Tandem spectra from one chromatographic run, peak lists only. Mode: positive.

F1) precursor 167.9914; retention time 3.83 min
mz <- c(167.9893, 151.0727, 137.0095, 136.0623, 136.0146, 135.0089, 124.0203, 111.0119, 110.0094, 109.0077, 107.9956, 97.0088)
intensity <- c(100, 8, 13, 5, 22, 60, 10, 5, 11, 59, 9, 11)

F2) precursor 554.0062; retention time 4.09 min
mz <- c(525.2859, 521.4476, 474.0702, 372.2382, 298.9399, 265.1667, 239.1550, 221.1375, 177.1156, 144.0783, 137.0575, 133.0856, 132.0646, 122.0563)
intensity <- c(32, 18, 17, 14, 16, 21, 16, 21, 28, 18, 20, 100, 14, 19)

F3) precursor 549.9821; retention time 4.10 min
mz <- c(504.3352, 450.3474, 437.2210, 436.9981, 335.1014, 334.1916, 287.0943, 262.1392, 221.1405, 177.1117, 171.0701, 159.1053, 133.0884, 112.0711)
intensity <- c(14, 21, 17, 15, 17, 17, 15, 19, 17, 15, 22, 15, 100, 21)

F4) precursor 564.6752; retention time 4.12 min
mz <- c(540.6240, 390.9333, 320.8262, 286.0733, 283.1642, 227.1215, 221.1436, 178.1188, 177.1104, 159.1017, 142.0905, 133.0845, 124.0773, 103.0682)
intensity <- c(15, 14, 15, 17, 13, 15, 20, 31, 61, 15, 20, 100, 18, 21)

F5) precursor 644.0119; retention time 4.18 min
mz <- c(641.0412, 620.0024, 602.0883, 602.0583, 602.0085, 589.2654, 562.0226, 542.0129, 393.1765, 277.0240, 204.8904, 191.9682, 174.0670, 168.1034)
intensity <- c(23, 18, 38, 39, 100, 21, 20, 17, 19, 19, 19, 19, 18, 32)

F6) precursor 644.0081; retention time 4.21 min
mz <- c(644.0154, 639.9866, 603.0236, 602.0244, 582.0145, 569.3308, 540.0065, 517.9871, 455.9943, 299.9824, 221.1416, 177.1113, 133.0977, 133.0800)
intensity <- c(42, 17, 17, 100, 13, 13, 15, 22, 15, 13, 23, 26, 23, 17)

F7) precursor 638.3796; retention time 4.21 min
mz <- c(623.0594, 602.0222, 537.9872, 350.9444, 328.2124, 243.1218, 221.1477, 210.1135, 177.1231, 175.0865, 168.1112, 146.0691, 133.0849, 124.0800)
intensity <- c(10, 100, 9, 9, 11, 11, 15, 12, 17, 10, 10, 11, 39, 10)

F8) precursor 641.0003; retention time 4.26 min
mz <- c(604.0151, 603.0394, 602.9791, 602.0206, 565.7404, 518.0004, 479.2248, 341.2307, 330.9207, 318.9914, 179.0358, 168.0996, 133.0833, 124.0761)
intensity <- c(21, 19, 15, 100, 14, 14, 15, 13, 15, 18, 13, 13, 25, 14)

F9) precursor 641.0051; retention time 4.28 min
mz <- c(641.0049, 603.0179, 602.1194, 602.0222, 582.0206, 542.0035, 518.0101, 449.9675, 314.8305, 271.1624, 230.9287, 196.9039, 133.0965, 133.0828)
intensity <- c(45, 23, 11, 100, 9, 8, 9, 8, 8, 9, 9, 10, 10, 9)

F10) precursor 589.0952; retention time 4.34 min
mz <- c(558.0241, 557.9888, 527.9280, 283.1379, 265.1929, 254.1407, 232.1153, 221.1473, 177.1222, 177.0994, 154.0130, 146.0984, 146.0602, 133.0836)
intensity <- c(32, 18, 17, 15, 15, 14, 15, 20, 54, 17, 15, 20, 15, 100)

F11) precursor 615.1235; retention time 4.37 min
mz <- c(520.4553, 309.1820, 258.0565, 221.1310, 215.0479, 204.0676, 177.1091, 175.0559, 155.0956, 144.0756, 134.0908, 133.0857, 124.0834, 107.0730)
intensity <- c(21, 25, 21, 47, 19, 17, 50, 23, 21, 29, 37, 100, 39, 18)

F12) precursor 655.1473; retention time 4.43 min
mz <- c(655.1376, 437.2790, 221.1316, 190.1286, 189.7739, 177.1162, 168.1026, 157.0813, 146.0909, 144.0763, 134.0832, 133.0932, 133.0771, 124.0750)
intensity <- c(27, 14, 22, 14, 19, 100, 24, 27, 24, 32, 22, 54, 81, 19)

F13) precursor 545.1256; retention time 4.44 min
mz <- c(474.7707, 469.2438, 349.1909, 284.1179, 265.1780, 221.1396, 190.1279, 177.1186, 177.0935, 175.0927, 146.1022, 133.0810, 124.0749, 102.0695)
intensity <- c(13, 16, 17, 14, 15, 52, 13, 42, 38, 14, 16, 100, 29, 35)

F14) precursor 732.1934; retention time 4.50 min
mz <- c(481.2553, 309.1898, 263.1500, 221.1427, 177.1111, 168.1037, 166.0968, 159.0983, 146.0927, 134.0923, 133.0862, 124.0805, 117.0907, 102.0721)
intensity <- c(9, 11, 10, 18, 80, 17, 10, 11, 15, 13, 100, 9, 13, 12)

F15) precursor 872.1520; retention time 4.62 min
mz <- c(672.5720, 646.0305, 645.0493, 644.0634, 644.0121, 560.3044, 536.0805, 498.4883, 496.7881, 265.1665, 252.1251, 251.1272, 177.1173, 102.0618)
intensity <- c(7, 9, 19, 17, 55, 11, 10, 7, 7, 8, 21, 100, 11, 9)

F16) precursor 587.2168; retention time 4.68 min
mz <- c(569.3127, 559.0038, 558.0317, 494.2635, 283.1938, 269.1325, 221.1391, 177.1144, 174.0813, 146.0899, 133.0862, 133.0488, 115.0767, 102.0671)
intensity <- c(16, 15, 37, 14, 14, 19, 27, 56, 15, 22, 100, 16, 15, 22)

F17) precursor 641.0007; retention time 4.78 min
mz <- c(641.0013, 603.0230, 602.0698, 602.0204, 601.9415, 582.0098, 512.9332, 462.2596, 435.1970, 371.9682, 337.1337, 319.9948, 259.9587, 134.0905)
intensity <- c(28, 11, 30, 100, 11, 22, 10, 12, 8, 10, 9, 9, 8, 8)

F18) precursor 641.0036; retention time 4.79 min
mz <- c(641.0085, 602.0629, 602.0302, 582.0482, 581.9344, 575.3742, 518.0205, 451.2334, 419.2168, 399.0564, 243.1700, 239.0907, 208.1320, 131.0652)
intensity <- c(34, 100, 100, 35, 30, 25, 30, 35, 28, 23, 33, 34, 24, 23)

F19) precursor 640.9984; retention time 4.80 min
mz <- c(603.0771, 603.0370, 602.0347, 583.0131, 582.0360, 579.8029, 578.8469, 455.9872, 382.9669, 301.7130, 193.0470, 169.0957, 168.1064, 134.0883)
intensity <- c(17, 32, 100, 15, 16, 18, 16, 16, 19, 17, 22, 22, 24, 17)

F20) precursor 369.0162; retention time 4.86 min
mz <- c(367.1322, 351.1212, 327.9613, 323.7553, 319.9995, 310.9974, 300.9793, 290.9833, 289.9864, 287.0286, 255.9938, 247.9291, 237.9692, 120.9772)
intensity <- c(65, 63, 66, 63, 76, 93, 73, 70, 90, 99, 72, 70, 66, 100)

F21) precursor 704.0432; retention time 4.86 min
mz <- c(645.0145, 644.0070, 643.9455, 630.9365, 603.0235, 587.0176, 586.4151, 562.0071, 550.7239, 485.0871, 314.8679, 246.8162, 133.0878, 99.0440)
intensity <- c(15, 100, 12, 11, 11, 11, 13, 17, 13, 13, 11, 14, 18, 15)

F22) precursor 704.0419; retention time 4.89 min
mz <- c(644.0085, 591.7864, 571.0541, 432.7541, 406.8529, 403.8220, 356.8945, 332.8962, 294.0829, 289.1384, 288.0127, 278.8952, 268.9102, 125.0559)
intensity <- c(100, 18, 19, 18, 13, 22, 15, 19, 21, 15, 16, 14, 13, 24)

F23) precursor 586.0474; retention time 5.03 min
mz <- c(586.0453, 558.0139, 475.9987, 462.0907, 456.0085, 413.0558, 393.9654, 378.1147, 343.0239, 331.2274, 316.0068, 295.1624, 181.1172, 176.0720)
intensity <- c(23, 100, 13, 12, 21, 12, 18, 12, 17, 11, 14, 12, 10, 14)

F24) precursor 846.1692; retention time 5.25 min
mz <- c(686.9172, 648.8774, 645.9876, 645.0084, 644.0119, 643.6436, 595.0346, 371.1880, 297.1432, 225.1447, 225.0378, 221.1516, 217.1330, 146.9928)
intensity <- c(5, 6, 5, 13, 100, 6, 5, 5, 6, 23, 5, 5, 5, 6)

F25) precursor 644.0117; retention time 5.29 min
mz <- c(644.0084, 641.0016, 639.9712, 603.0196, 602.0203, 537.9949, 520.0016, 518.0175, 415.9745, 339.6606, 299.2606, 249.8941, 196.0837, 133.9524)
intensity <- c(79, 16, 16, 18, 100, 18, 25, 16, 18, 16, 16, 19, 18, 15)

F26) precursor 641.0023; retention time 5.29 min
mz <- c(641.0016, 603.0200, 602.0190, 597.4018, 582.0007, 561.2447, 539.9938, 488.0476, 467.1145, 410.7233, 354.1778, 332.9863, 289.9332, 264.0989)
intensity <- c(45, 16, 100, 12, 18, 15, 23, 15, 17, 13, 13, 12, 11, 12)

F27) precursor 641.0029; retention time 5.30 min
mz <- c(617.9768, 604.0215, 603.0239, 602.0230, 576.2399, 563.9951, 538.0153, 506.0437, 477.9915, 369.0562, 254.9456, 248.9181, 194.8583, 123.0792)
intensity <- c(13, 14, 23, 100, 20, 15, 15, 16, 15, 16, 14, 13, 20, 12)

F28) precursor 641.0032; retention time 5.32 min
mz <- c(619.0109, 617.1724, 603.0341, 602.0220, 597.2569, 582.0258, 566.9607, 564.1060, 562.0474, 540.0116, 519.0255, 409.1699, 309.9550, 102.0667)
intensity <- c(8, 7, 26, 100, 12, 8, 8, 12, 9, 10, 14, 13, 7, 16)

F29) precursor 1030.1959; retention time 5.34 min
mz <- c(925.1141, 618.7955, 554.6707, 461.1592, 413.2641, 411.2349, 411.1716, 410.2687, 410.1808, 409.1794, 406.0074, 392.8270, 301.1473, 125.1301)
intensity <- c(6, 6, 8, 7, 6, 7, 5, 5, 13, 100, 6, 8, 12, 6)

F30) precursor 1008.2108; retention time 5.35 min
mz <- c(922.0899, 919.8816, 800.9328, 799.7614, 735.9789, 624.0441, 623.0319, 622.0273, 582.0129, 578.7935, 444.0295, 393.1239, 353.7797, 131.9698)
intensity <- c(11, 12, 13, 11, 13, 12, 29, 100, 10, 11, 19, 11, 11, 13)

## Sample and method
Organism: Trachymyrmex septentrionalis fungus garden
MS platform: maXis
Material: fungus garden
Latitude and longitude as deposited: 34.39 N, 79.00 W
Extract: dichloromethane-methanol 2:1
Method: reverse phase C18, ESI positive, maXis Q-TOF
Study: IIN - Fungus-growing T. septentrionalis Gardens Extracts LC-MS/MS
